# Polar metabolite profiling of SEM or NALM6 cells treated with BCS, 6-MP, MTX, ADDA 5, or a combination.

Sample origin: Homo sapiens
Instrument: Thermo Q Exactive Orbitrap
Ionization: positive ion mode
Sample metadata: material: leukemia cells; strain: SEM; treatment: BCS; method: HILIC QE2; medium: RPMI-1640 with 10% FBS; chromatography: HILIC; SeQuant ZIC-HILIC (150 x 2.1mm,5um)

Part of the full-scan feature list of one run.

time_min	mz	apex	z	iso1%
8.29	199.072	8.2e5	-	-
8.29	366.115	2.9e5	-	-
8.29	322.008	2.5e5	-	-
8.29	192.041	2.3e5	-	-
8.29	285.013	2.2e5	-	-
8.29	140.011	1.9e5	-	-
8.29	163.050	1.9e5	-	-
8.29	246.097	1.9e5	-	-
8.29	472.239	1.7e5	-	-
8.29	133.079	1.5e5	-	-
8.29	315.118	1.2e5	-	-
8.31	438.100	1.1e6	-	-
8.31	305.001	9.2e5	-	-
8.31	300.994	6.7e5	-	-
8.31	303.049	5.9e5	-	-
8.31	180.087	5.3e5	-	-
8.31	177.088	3.9e5	-	-
8.31	373.124	3.8e5	-	-
8.31	331.044	2.7e5	-	-
8.31	390.114	2.7e5	-	-
8.31	413.062	2.5e5	-	-
8.31	326.088	2.2e5	-	-
8.31	229.957	2.2e5	-	-
8.31	272.087	2.2e5	-	-
8.31	368.118	1.7e5	-	-
8.31	211.947	1.6e5	-	-
8.31	361.207	1.3e5	-	-
8.34	305.097	9.4e5	-	-
8.34	143.045	8.2e5	-	-
8.34	181.061	4.4e5	-	-
8.34	298.093	3.4e5	-	-
8.34	285.071	3.0e5	-	-
8.34	125.035	2.8e5	-	-
8.34	361.087	2.6e5	-	-
8.34	231.050	2.3e5	-	-
8.34	344.994	1.4e5	-	-
8.34	325.030	1.2e5	-	-
8.36	194.054	5.2e5	-	-
8.36	472.110	3.3e5	-	-
8.36	177.051	3.2e5	-	-
8.36	452.103	2.0e5	-	-
8.36	193.047	1.6e5	-	-
8.36	172.133	1.6e5	-	-
8.36	228.098	1.4e5	-	-
8.36	302.052	1.4e5	-	-
8.38	223.092	5.1e5	-	-
8.38	319.124	3.4e5	-	-
8.38	232.093	2.2e5	-	-
8.38	375.103	1.7e5	-	-
8.38	332.075	1.7e5	-	-
8.38	282.118	1.6e5	-	-
8.38	247.140	1.6e5	-	-
8.41	463.119	4.9e5	-	-
8.41	234.061	3.6e5	-	-
8.41	301.102	3.6e5	-	-
8.41	572.118	2.7e5	-	-
8.41	688.112	2.2e5	-	-
8.41	445.108	2.0e5	-	-
8.41	381.038	1.9e5	-	-
8.43	359.071	7.8e5	-	-
8.43	315.080	7.6e5	-	-
8.43	357.081	3.3e5	-	-
8.43	408.133	3.0e5	-	-
8.43	195.061	2.4e5	-	-
8.43	350.108	2.3e5	-	-
8.43	542.108	2.3e5	-	-
8.43	160.024	2.1e5	-	-
8.43	178.035	1.9e5	-	-
8.43	381.053	1.8e5	-	-
8.43	178.123	1.5e5	-	-
8.46	276.195	1.1e6	-	-
8.46	261.071	8.9e5	-	-
8.46	277.103	8.7e5	-	-
8.46	140.034	7.0e5	-	-
8.46	204.050	6.9e5	-	-
8.46	397.074	6.5e5	-	-
8.46	433.091	4.7e5	1	35
8.46	291.082	3.9e5	-	-
8.46	349.076	3.7e5	-	-
8.46	324.092	3.2e5	-	-
8.46	275.135	3.1e5	-	-
8.46	243.061	2.8e5	-	-
8.46	322.105	2.6e5	-	-
8.46	332.061	2.6e5	-	-
8.46	138.019	2.4e5	-	-
8.46	307.113	1.9e5	-	-
8.46	371.058	1.8e5	-	-
8.46	194.118	1.7e5	-	-
8.46	356.108	1.6e5	-	-
8.48	262.092	1.1e6	-	-
8.48	292.113	9.6e5	-	-
8.48	216.087	8.0e5	-	-
8.48	321.092	7.1e5	-	-
8.48	333.092	5.8e5	-	-
8.48	173.092	5.8e5	-	-
8.48	239.066	5.6e5	-	-
8.48	273.071	4.9e5	-	-
8.48	205.082	4.8e5	-	-
8.48	380.118	4.1e5	-	-
8.48	291.051	3.8e5	-	-
8.48	270.061	3.6e5	-	-
8.48	112.039	3.6e5	-	-
8.48	147.040	3.4e5	-	-
8.48	321.129	3.3e5	-	-
8.48	234.077	3.1e5	-	-
8.48	378.102	3.1e5	-	-
8.48	192.041	3.0e5	-	-
8.48	125.071	2.9e5	-	-
8.48	410.082	2.7e5	-	-
8.48	295.085	2.7e5	-	-
8.48	284.097	2.3e5	-	-
8.48	339.102	2.3e5	-	-
8.48	245.113	2.2e5	-	-
8.48	244.043	2.0e5	-	-
8.48	349.087	1.9e5	-	-
8.48	214.083	1.7e5	-	-
8.48	165.066	1.7e5	-	-
8.48	336.073	1.7e5	-	-
8.48	126.019	1.6e5	-	-
8.48	313.034	1.6e5	-	-
8.51	246.061	8.3e5	-	-
8.51	183.077	7.0e5	-	-
8.51	316.064	6.8e5	-	-
8.51	563.111	6.7e5	-	-
8.51	153.066	4.7e5	-	-
8.51	407.021	4.0e5	-	-
8.51	231.030	3.9e5	-	-
8.51	166.090	3.5e5	-	-
8.51	182.045	3.1e5	-	-
8.51	229.043	2.2e5	-	-
8.51	471.070	2.1e5	-	-
8.51	143.034	2.1e5	-	-
8.51	338.108	2.0e5	-	-
8.51	273.058	1.8e5	-	-
8.51	198.076	1.6e5	-	-
8.53	288.070	8.8e5	-	-
8.53	142.050	8.2e5	-	-
8.53	128.034	7.0e5	-	-
8.53	337.031	5.8e5	-	-
8.53	272.040	5.4e5	-	-
8.53	239.139	5.2e5	-	-
8.53	286.055	4.5e5	-	-
8.53	345.043	4.5e5	-	-
8.53	346.124	3.9e5	-	-
8.53	319.020	3.2e5	-	-
8.53	401.214	3.2e5	-	-
8.53	200.056	3.1e5	-	-
8.53	323.080	3.0e5	-	-
8.53	354.102	2.8e5	-	-
8.53	271.042	2.6e5	-	-
8.53	362.108	2.4e5	-	-
8.53	180.050	2.3e5	-	-
8.53	106.086	2.3e5	-	-
8.53	302.098	2.2e5	-	-
8.53	277.053	2.0e5	-	-
8.53	172.024	1.9e5	-	-
8.53	359.058	1.9e5	-	-
8.53	173.044	1.9e5	-	-
8.53	416.083	1.7e5	-	-
8.53	257.065	1.5e5	-	-
8.53	163.071	1.5e5	-	-
8.55	318.081	9.8e5	-	-
8.55	143.056	8.8e5	-	-
8.55	291.068	7.4e5	-	-
8.55	372.140	6.6e5	-	-
8.55	129.018	6.2e5	-	-
8.55	464.084	6.1e5	-	-
8.55	314.084	6.0e5	-	-
8.55	176.055	5.1e5	-	-
8.55	469.039	5.0e5	-	-
8.55	335.108	4.4e5	-	-
8.55	401.069	4.3e5	-	-
8.55	118.050	4.1e5	-	-
8.55	334.075	3.5e5	-	-
8.55	292.066	3.3e5	-	-
8.55	364.067	3.2e5	-	-
8.55	346.057	2.8e5	-	-
8.55	297.069	2.6e5	-	-
8.55	100.039	2.6e5	-	-
8.55	274.054	2.2e5	-	-
8.55	317.048	1.9e5	-	-
8.55	406.133	1.8e5	-	-
8.55	301.036	1.7e5	-	-
8.55	379.087	1.7e5	-	-
8.55	344.097	1.7e5	-	-
8.55	125.023	1.6e5	-	-
8.58	218.066	5.4e5	-	-
8.58	158.045	5.0e5	-	-
8.58	392.118	4.5e5	-	-
8.58	301.053	3.1e5	-	-
8.58	347.041	2.8e5	-	-
8.58	345.092	2.6e5	-	-
8.58	407.081	2.4e5	-	-
8.58	124.039	2.1e5	-	-
8.58	329.047	2.1e5	-	-
8.58	360.092	2.0e5	-	-
8.58	456.070	2.0e5	-	-
8.58	282.082	1.9e5	-	-
8.58	201.040	1.8e5	-	-
8.58	161.096	1.8e5	-	-
